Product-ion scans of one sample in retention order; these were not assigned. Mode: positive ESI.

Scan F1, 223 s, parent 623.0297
<pre>
(289.941 8)
(331.953 12)
(351.959 10)
(393.971 21)
(413.978 17)
(415.972 14)
(455.988 22)
(457.985 7)
(475.994 23)
(477.990 40)
(540.006 95)
(541.010 11)
(558.017 33)
(623.032 100)
</pre>

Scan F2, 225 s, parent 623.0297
<pre>
(289.944 6)
(331.954 12)
(351.961 8)
(393.969 21)
(413.977 11)
(415.973 14)
(455.989 20)
(457.986 5)
(475.994 21)
(477.990 36)
(540.006 96)
(541.010 11)
(558.017 30)
(623.032 100)
</pre>

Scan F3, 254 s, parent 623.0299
<pre>
(289.943 6)
(331.953 12)
(351.960 9)
(393.972 24)
(413.977 13)
(415.973 14)
(455.987 19)
(457.984 6)
(475.993 23)
(477.990 40)
(540.007 95)
(541.008 12)
(558.017 35)
(623.032 100)
</pre>

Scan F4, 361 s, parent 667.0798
<pre>
(139.121 8)
(306.841 7)
(319.850 7)
(347.139 8)
(350.928 7)
(413.973 7)
(418.882 7)
(460.964 6)
(506.728 6)
(540.012 15)
(612.772 5)
(622.029 100)
(623.026 20)
(624.036 6)
</pre>

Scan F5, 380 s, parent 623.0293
<pre>
(289.942 6)
(331.953 13)
(351.960 8)
(393.969 22)
(413.975 13)
(415.973 11)
(455.987 19)
(457.984 6)
(475.992 23)
(477.989 37)
(540.005 95)
(541.008 11)
(558.016 29)
(623.031 100)
</pre>

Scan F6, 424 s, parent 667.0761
<pre>
(211.144 4)
(366.829 5)
(411.982 8)
(414.969 5)
(468.781 6)
(525.040 6)
(540.009 20)
(622.033 100)
(623.044 16)
</pre>

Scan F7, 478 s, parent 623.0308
<pre>
(289.943 6)
(331.954 9)
(351.962 8)
(393.970 21)
(413.976 12)
(415.974 12)
(455.988 17)
(457.985 6)
(475.993 20)
(477.989 33)
(540.007 88)
(541.009 10)
(558.018 25)
(623.033 100)
</pre>

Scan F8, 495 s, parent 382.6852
<pre>
(103.127 10)
(130.088 13)
(147.118 12)
(167.084 24)
(178.048 18)
(185.091 13)
(195.074 13)
(196.064 20)
(213.084 19)
(217.132 22)
(226.159 10)
(244.166 100)
(245.171 14)
(259.079 38)
</pre>

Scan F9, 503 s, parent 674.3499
<pre>
(147.075 8)
(152.057 11)
(197.108 4)
(217.117 5)
(219.022 4)
(233.130 19)
(244.128 100)
(245.128 8)
(261.124 6)
(307.041 4)
(407.200 5)
(504.246 9)
(505.240 7)
(674.355 6)
</pre>

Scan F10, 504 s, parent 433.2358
<pre>
(103.127 14)
(112.080 10)
(121.033 8)
(137.104 6)
(164.931 7)
(222.151 27)
(249.163 19)
(268.178 8)
(304.151 8)
(310.689 6)
(387.198 100)
(388.185 62)
(389.188 21)
(433.239 26)
</pre>

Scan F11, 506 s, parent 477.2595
<pre>
(112.054 5)
(152.055 10)
(155.103 7)
(167.083 11)
(201.091 9)
(219.101 7)
(266.180 5)
(276.154 12)
(294.170 27)
(339.227 7)
(414.186 7)
(432.204 100)
(433.212 17)
(477.263 79)
</pre>

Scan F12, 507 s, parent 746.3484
<pre>
(129.102 8)
(217.129 32)
(218.133 11)
(244.165 50)
(259.069 10)
(356.120 12)
(368.905 8)
(391.251 8)
(488.280 12)
(489.299 10)
(622.027 11)
(682.356 47)
(683.348 21)
(746.354 100)
</pre>

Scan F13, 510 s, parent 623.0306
<pre>
(331.953 13)
(351.959 9)
(353.960 5)
(393.969 21)
(413.976 17)
(415.974 14)
(455.988 18)
(457.983 6)
(475.993 21)
(477.989 36)
(540.007 91)
(541.008 9)
(558.017 31)
(623.032 100)
</pre>

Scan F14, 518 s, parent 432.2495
<pre>
(135.034 9)
(137.070 46)
(140.059 7)
(172.957 9)
(182.129 26)
(202.005 8)
(214.147 7)
(217.139 8)
(221.161 11)
(249.164 21)
(250.986 7)
(263.132 12)
(387.191 16)
(432.251 100)
</pre>

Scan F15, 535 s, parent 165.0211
<pre>
(100.939 22)
(124.092 23)
(133.004 42)
(151.024 100)
(156.999 28)
</pre>

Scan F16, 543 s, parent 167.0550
<pre>
(114.956 23)
(133.012 58)
(149.044 19)
(150.908 22)
(151.022 100)
(152.014 18)
(167.052 81)
</pre>

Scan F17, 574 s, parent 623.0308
<pre>
(289.945 8)
(331.953 11)
(351.962 9)
(393.971 24)
(413.976 13)
(415.973 14)
(455.989 19)
(457.986 8)
(475.994 21)
(477.989 41)
(540.006 91)
(541.005 12)
(558.015 25)
(623.032 100)
</pre>

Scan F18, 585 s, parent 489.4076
<pre>
(146.012 7)
(147.117 8)
(174.035 7)
(203.114 8)
(203.958 7)
(226.107 8)
(247.168 7)
(291.297 7)
(335.027 7)
(353.115 7)
(426.344 12)
(444.350 100)
(445.349 32)
(489.408 46)
</pre>

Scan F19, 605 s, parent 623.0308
<pre>
(289.942 9)
(331.953 10)
(351.960 11)
(393.969 20)
(413.977 11)
(415.973 11)
(455.985 19)
(457.986 8)
(475.991 25)
(477.991 36)
(540.005 100)
(541.006 11)
(558.015 36)
(623.033 98)
</pre>

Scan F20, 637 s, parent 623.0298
<pre>
(289.942 7)
(331.955 14)
(351.961 11)
(393.969 25)
(413.977 14)
(415.971 15)
(455.987 15)
(475.993 20)
(477.990 33)
(478.986 6)
(540.006 89)
(541.009 9)
(558.017 25)
(623.032 100)
</pre>

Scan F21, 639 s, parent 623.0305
<pre>
(289.943 9)
(331.954 16)
(351.961 12)
(393.972 24)
(413.976 15)
(415.971 15)
(455.985 19)
(457.985 7)
(475.992 33)
(477.987 34)
(540.006 100)
(541.011 11)
(558.017 28)
(623.032 100)
</pre>

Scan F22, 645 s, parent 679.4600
<pre>
(106.071 5)
(255.162 5)
(267.202 7)
(321.233 6)
(344.179 4)
(352.204 5)
(396.732 5)
(397.202 7)
(413.281 5)
(429.056 5)
(558.000 4)
(591.291 7)
(677.310 7)
(679.468 100)
</pre>

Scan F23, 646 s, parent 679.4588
<pre>
(137.098 7)
(165.091 9)
(173.079 18)
(195.061 10)
(229.056 9)
(241.011 7)
(425.217 8)
(508.191 7)
(591.280 15)
(623.279 7)
(635.275 8)
(677.304 11)
(677.449 26)
(679.456 100)
</pre>

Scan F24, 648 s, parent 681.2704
<pre>
(138.057 5)
(199.060 6)
(235.169 5)
(313.282 6)
(497.212 5)
(545.262 9)
(589.273 6)
(591.273 18)
(592.288 7)
(635.280 7)
(678.446 8)
(679.258 5)
(679.467 24)
(681.270 100)
</pre>

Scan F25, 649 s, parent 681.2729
<pre>
(115.076 5)
(173.083 5)
(235.130 5)
(235.183 5)
(287.147 6)
(357.195 5)
(495.069 4)
(546.284 5)
(591.277 32)
(592.274 6)
(635.280 18)
(678.445 9)
(679.454 17)
(681.277 100)
</pre>

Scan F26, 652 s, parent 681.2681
<pre>
(151.070 8)
(154.086 9)
(170.069 8)
(196.061 9)
(321.131 13)
(333.195 10)
(337.235 12)
(351.217 12)
(393.250 10)
(591.296 11)
(592.290 14)
(679.294 19)
(679.440 19)
(681.273 100)
</pre>

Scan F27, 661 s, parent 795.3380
<pre>
(173.083 8)
(303.711 6)
(305.236 5)
(308.209 4)
(337.239 6)
(393.440 4)
(455.250 4)
(462.234 4)
(579.274 5)
(614.292 4)
(705.349 8)
(706.351 6)
(749.345 6)
(795.342 100)
</pre>

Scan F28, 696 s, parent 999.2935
<pre>
(111.044 7)
(169.045 8)
(223.081 10)
(299.054 7)
(301.050 10)
(355.066 18)
(357.065 7)
(385.193 7)
(521.243 7)
(554.003 100)
(555.009 18)
(556.025 9)
(727.379 7)
(999.299 17)
</pre>

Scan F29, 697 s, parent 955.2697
<pre>
(159.100 5)
(343.227 5)
(395.271 5)
(460.444 5)
(506.374 5)
(554.010 100)
(555.015 15)
(556.001 9)
(642.070 10)
(656.299 4)
(686.083 4)
(730.085 5)
(941.793 5)
(955.269 29)
</pre>

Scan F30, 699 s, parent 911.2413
<pre>
(103.075 19)
(133.016 5)
(133.087 7)
(137.055 6)
(147.101 14)
(231.136 5)
(237.115 5)
(307.267 6)
(316.156 6)
(353.232 6)
(554.008 100)
(555.009 9)
(642.049 5)
(758.174 8)
</pre>

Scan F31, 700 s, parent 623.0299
<pre>
(289.943 5)
(331.953 10)
(351.962 8)
(393.969 20)
(413.977 12)
(415.969 12)
(455.988 15)
(457.982 8)
(475.992 17)
(477.990 32)
(540.005 82)
(541.007 9)
(558.017 29)
(623.032 100)
</pre>

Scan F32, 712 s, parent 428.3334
<pre>
(109.101 100)
(110.106 51)
(121.101 100)
(135.119 64)
(147.120 65)
(163.148 54)
(177.124 55)
(181.155 53)
(205.191 58)
(207.209 62)
(226.045 53)
(252.242 54)
(280.147 51)
(320.305 56)
</pre>

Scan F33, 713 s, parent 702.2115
<pre>
(223.063 37)
(281.050 11)
(285.011 19)
(299.058 44)
(300.063 14)
(355.070 100)
(356.075 29)
(357.067 15)
(359.030 45)
(360.027 14)
(361.034 11)
(371.102 23)
(429.085 25)
(430.084 14)
</pre>

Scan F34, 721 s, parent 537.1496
<pre>
(223.061 38)
(225.041 36)
(281.052 13)
(281.292 17)
(282.280 100)
(283.298 14)
(285.008 41)
(299.059 36)
(301.064 15)
(303.027 17)
(355.070 88)
(356.072 15)
(357.067 23)
(461.273 24)
</pre>

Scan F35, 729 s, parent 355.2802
<pre>
(109.031 7)
(147.112 7)
(181.085 6)
(194.148 6)
(207.135 12)
(229.159 6)
(231.145 8)
(239.201 6)
(249.072 6)
(285.016 7)
(293.135 6)
(321.277 7)
(353.160 9)
(355.280 100)
</pre>

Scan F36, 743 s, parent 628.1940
<pre>
(167.054 14)
(223.063 58)
(225.043 32)
(285.007 42)
(286.009 12)
(299.062 63)
(300.063 12)
(301.065 11)
(303.018 13)
(355.070 100)
(356.070 28)
(357.068 19)
(359.029 32)
(371.099 17)
</pre>

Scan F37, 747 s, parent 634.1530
<pre>
(225.045 37)
(227.040 30)
(285.013 37)
(287.004 64)
(299.060 50)
(300.061 40)
(301.064 51)
(302.059 34)
(355.068 40)
(356.070 55)
(357.066 100)
(358.066 81)
(362.030 33)
(634.151 91)
</pre>

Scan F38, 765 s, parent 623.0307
<pre>
(331.954 9)
(351.965 10)
(393.973 17)
(413.978 15)
(415.972 11)
(455.986 17)
(457.982 8)
(475.992 26)
(477.992 37)
(478.976 6)
(540.008 93)
(541.011 10)
(558.019 32)
(623.032 100)
</pre>

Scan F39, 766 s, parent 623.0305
<pre>
(125.991 8)
(290.928 8)
(331.956 13)
(393.969 22)
(413.978 15)
(415.970 12)
(455.986 20)
(457.977 9)
(475.992 27)
(477.987 40)
(540.006 92)
(541.013 9)
(558.012 35)
(623.030 100)
</pre>

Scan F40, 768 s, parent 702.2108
<pre>
(223.065 63)
(225.040 33)
(266.996 14)
(285.012 26)
(299.062 83)
(341.017 16)
(355.071 100)
(356.067 45)
(357.068 33)
(359.031 51)
(360.025 16)
(371.103 36)
(373.090 19)
(429.087 20)
</pre>

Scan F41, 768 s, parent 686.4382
<pre>
(129.087 10)
(157.120 10)
(169.114 13)
(204.120 13)
(215.034 10)
(227.015 11)
(227.128 15)
(234.081 10)
(331.254 9)
(359.027 17)
(418.993 9)
(591.304 10)
(630.346 14)
(686.436 100)
</pre>

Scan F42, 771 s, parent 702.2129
<pre>
(223.066 34)
(225.044 19)
(281.048 13)
(285.010 32)
(299.062 40)
(300.063 17)
(355.072 100)
(356.069 49)
(357.070 18)
(359.029 52)
(360.031 16)
(371.103 24)
(373.084 12)
(429.089 23)
</pre>

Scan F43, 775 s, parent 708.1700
<pre>
(225.060 36)
(299.063 50)
(301.059 41)
(355.069 47)
(356.068 51)
(357.068 99)
(358.067 50)
(359.033 37)
(360.031 36)
(361.026 39)
(362.029 29)
(431.082 30)
(432.094 30)
(708.172 100)
</pre>

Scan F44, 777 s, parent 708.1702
<pre>
(223.057 46)
(225.063 26)
(297.082 31)
(299.063 35)
(299.095 24)
(355.066 25)
(356.068 92)
(357.064 100)
(358.073 70)
(371.096 31)
(373.102 60)
(430.095 34)
(431.086 61)
(432.093 63)
</pre>

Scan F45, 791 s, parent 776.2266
<pre>
(167.053 17)
(223.065 40)
(281.055 11)
(285.010 25)
(299.065 39)
(355.073 100)
(356.074 23)
(357.065 26)
(359.030 37)
(360.029 18)
(371.099 25)
(372.104 10)
(373.079 10)
(429.091 38)
</pre>

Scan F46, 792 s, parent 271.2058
<pre>
(95.087 9)
(102.052 7)
(126.095 10)
(140.106 20)
(167.117 51)
(168.102 30)
(179.119 13)
(207.146 33)
(224.126 8)
(225.120 7)
(225.160 100)
(226.141 36)
(227.143 8)
(230.146 10)
</pre>

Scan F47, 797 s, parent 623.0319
<pre>
(311.947 13)
(331.955 22)
(351.955 13)
(353.953 10)
(393.970 23)
(413.976 14)
(416.960 11)
(455.988 23)
(475.996 26)
(477.989 40)
(540.005 91)
(541.004 17)
(558.019 40)
(623.033 100)
</pre>

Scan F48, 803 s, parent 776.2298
<pre>
(223.062 32)
(225.043 17)
(285.009 21)
(297.085 11)
(299.060 46)
(300.058 16)
(355.071 100)
(356.070 28)
(357.067 22)
(359.027 47)
(360.031 11)
(371.101 40)
(372.103 11)
(429.088 31)
</pre>

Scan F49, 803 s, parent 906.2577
<pre>
(167.055 16)
(221.082 16)
(225.041 29)
(239.094 84)
(240.095 19)
(299.062 53)
(341.016 26)
(355.067 100)
(356.068 48)
(357.064 22)
(359.029 77)
(360.029 31)
(429.087 86)
(430.088 36)
</pre>

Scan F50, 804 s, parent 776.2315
<pre>
(223.063 38)
(225.042 18)
(285.010 25)
(299.061 58)
(300.061 13)
(341.017 12)
(355.069 100)
(356.070 35)
(357.068 24)
(359.028 44)
(360.030 16)
(361.028 12)
(371.100 32)
(429.088 25)
</pre>

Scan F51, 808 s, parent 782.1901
<pre>
(223.063 25)
(285.016 37)
(287.006 24)
(299.060 57)
(301.067 30)
(355.071 79)
(356.069 65)
(357.069 100)
(358.072 31)
(359.035 31)
(360.031 25)
(361.021 33)
(373.101 26)
(782.189 59)
</pre>

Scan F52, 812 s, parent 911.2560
<pre>
(167.055 42)
(239.096 73)
(240.097 44)
(299.063 60)
(301.059 45)
(355.071 100)
(356.070 83)
(357.069 92)
(359.029 54)
(360.027 50)
(361.025 59)
(429.087 67)
(430.089 72)
(431.084 83)
</pre>

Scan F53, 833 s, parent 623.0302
<pre>
(125.992 13)
(247.933 12)
(248.977 13)
(331.953 23)
(393.972 17)
(413.980 19)
(415.970 13)
(455.988 14)
(476.000 12)
(477.995 27)
(540.003 61)
(558.016 10)
(559.016 13)
(623.032 100)
</pre>

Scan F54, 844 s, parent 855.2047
<pre>
(216.920 11)
(223.065 7)
(226.951 15)
(285.008 8)
(299.068 16)
(300.061 16)
(301.063 13)
(336.930 6)
(355.067 13)
(356.070 14)
(357.069 11)
(371.094 10)
(431.086 9)
(855.209 100)
</pre>

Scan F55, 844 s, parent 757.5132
<pre>
(175.133 10)
(216.922 15)
(226.952 30)
(244.176 7)
(251.038 12)
(352.898 10)
(354.892 8)
(362.931 12)
(420.888 21)
(430.921 8)
(522.977 8)
(673.498 9)
(691.515 18)
(757.520 100)
</pre>

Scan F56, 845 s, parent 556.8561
<pre>
(105.070 7)
(132.989 19)
(146.999 7)
(158.964 76)
(162.995 7)
(216.024 7)
(216.924 95)
(217.102 7)
(218.924 18)
(226.952 100)
(271.163 7)
(283.992 7)
(285.068 7)
(353.177 7)
</pre>

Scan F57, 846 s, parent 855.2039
<pre>
(216.925 7)
(226.952 16)
(251.031 13)
(268.958 10)
(301.062 8)
(355.067 10)
(356.077 9)
(357.063 6)
(360.030 8)
(371.093 7)
(372.104 8)
(420.883 10)
(447.097 6)
(855.211 100)
</pre>

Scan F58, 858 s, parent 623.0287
<pre>
(269.936 7)
(289.941 8)
(331.951 9)
(351.959 9)
(393.970 23)
(413.980 8)
(415.974 16)
(455.992 21)
(475.992 12)
(477.989 35)
(540.003 90)
(541.004 8)
(558.018 26)
(623.034 100)
</pre>

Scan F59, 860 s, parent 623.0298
<pre>
(289.947 8)
(329.960 8)
(331.952 14)
(351.959 8)
(393.970 16)
(413.974 12)
(415.972 16)
(455.986 21)
(475.995 16)
(477.990 37)
(540.006 98)
(541.020 9)
(558.016 28)
(623.030 100)
</pre>

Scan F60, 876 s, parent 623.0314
<pre>
(289.942 6)
(331.953 14)
(351.962 6)
(373.962 6)
(393.970 20)
(413.975 16)
(415.972 14)
(455.987 24)
(475.994 23)
(477.990 36)
(540.007 100)
(541.011 11)
(558.015 30)
(623.032 86)
</pre>

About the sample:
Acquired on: maXis
Material: tetrodotoxin
Run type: standard
Study: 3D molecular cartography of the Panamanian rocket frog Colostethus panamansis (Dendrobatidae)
